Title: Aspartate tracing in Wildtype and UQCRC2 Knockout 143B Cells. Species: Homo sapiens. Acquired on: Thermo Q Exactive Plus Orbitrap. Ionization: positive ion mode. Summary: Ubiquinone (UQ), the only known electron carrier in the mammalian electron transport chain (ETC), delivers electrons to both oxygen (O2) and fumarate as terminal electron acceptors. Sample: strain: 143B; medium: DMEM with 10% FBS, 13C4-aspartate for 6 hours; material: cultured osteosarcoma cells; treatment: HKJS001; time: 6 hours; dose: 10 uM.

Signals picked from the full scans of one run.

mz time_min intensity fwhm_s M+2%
161.107 2.89 7.6e4 13 -
74.099 2.89 5.7e4 20 -
147.092 2.89 5.4e4 26 -
214.143 2.89 4.8e4 22 -
186.221 2.89 4.6e4 137 -
214.159 2.89 4.6e4 76 -
99.092 2.89 4.5e4 50 -
444.404 2.89 4.2e4 9 -
165.139 2.89 3.9e4 28 -
104.037 2.89 3.3e4 36 -
221.017 2.91 1.7e5 26 -
296.043 2.91 1.7e5 26 -
357.006 2.91 7.3e4 13 -
171.157 2.91 5.8e4 39 -
222.149 2.91 5.0e4 36 -
848.513 2.91 4.2e4 42 -
304.299 2.91 4.1e4 38 -
543.339 2.91 3.8e4 25 -
355.011 2.94 1.2e5 16 -
223.015 2.94 8.9e4 23 -
118.069 2.94 7.6e4 22 -
464.030 2.94 5.7e4 16 -
684.201 2.94 5.6e4 79 -
400.068 2.94 5.2e4 12 -
760.461 2.94 3.8e4 57 -
141.983 2.94 3.6e4 48 -
198.112 2.94 3.5e4 29 -
129.139 2.96 1.5e5 13 -
203.121 2.96 1.2e5 13 -
256.169 2.96 9.8e4 13 -
198.106 2.96 9.6e4 15 -
231.149 2.96 8.2e4 10 -
209.107 2.96 8.0e4 23 -
140.126 2.96 6.6e4 34 -
296.170 2.96 4.1e4 12 -
199.217 2.96 3.8e4 38 -
127.112 2.96 3.3e4 15 -
298.041 2.99 6.9e4 25 -
158.081 2.99 4.8e4 60 -
822.752 2.99 3.9e4 15 -
804.487 2.99 3.8e4 15 -
141.102 2.99 3.5e4 31 -
132.066 2.99 3.5e4 34 -
198.149 2.99 3.1e4 17 -
366.210 2.99 3.1e4 16 -
185.082 2.99 2.8e4 16 -
218.175 3.01 1.5e5 23 -
174.055 3.01 1.2e5 20 -
192.069 3.01 8.3e4 29 -
200.164 3.01 5.1e4 146 -
274.216 3.01 4.4e4 39 -
517.428 3.01 3.8e4 17 -
758.219 3.01 3.6e4 13 -
204.123 3.01 3.1e4 15 -
80.021 3.04 8.3e4 19 -
150.058 3.04 5.0e4 26 -
251.070 3.04 4.0e4 90 -
227.175 3.06 3.8e4 32 -
124.052 3.06 3.7e4 12 -
127.074 3.06 3.5e4 32 -
193.095 3.06 3.4e4 7 -
130.050 3.06 3.3e4 19 -
251.185 3.06 3.1e4 15 -
316.175 3.08 4.0e4 22 -
185.128 3.08 3.4e4 19 -
144.065 3.11 1.4e5 32 -
151.086 3.11 5.0e4 42 -
212.118 3.11 4.2e4 26 -
121.101 3.11 3.7e4 32 -
134.071 3.11 2.8e4 41 -
121.029 3.11 2.6e4 31 -
124.112 3.13 5.8e4 67 -
271.226 3.13 3.7e4 51 -
284.961 3.13 3.5e4 51 -
184.133 3.13 3.1e4 13 -
528.409 3.13 2.8e4 13 -
174.149 3.13 2.8e4 25 -
150.128 3.16 6.6e4 257 -
850.782 3.16 3.8e4 41 -
89.073 3.16 3.7e4 9 -
76.076 3.16 3.4e4 28 -
122.071 3.16 3.0e4 35 -
129.066 3.16 2.6e4 12 -
263.096 3.18 1.2e5 20 -
758.220 3.18 3.7e4 32 -
543.339 3.18 3.5e4 23 -
152.100 3.18 3.5e4 32 -
148.097 3.21 5.0e4 74 -
212.164 3.21 3.5e4 9 -
170.092 3.23 9.0e4 19 -
159.157 3.23 4.9e4 120 -
264.084 3.23 3.6e4 47 -
212.105 3.25 8.2e4 35 -
355.062 3.25 6.7e4 20 -
121.065 3.25 5.0e4 102 -
210.112 3.25 3.7e4 25 -
270.315 3.25 3.6e4 50 -
274.216 3.25 3.5e4 6 -
192.102 3.25 3.1e4 19 -
183.149 3.25 2.9e4 12 -
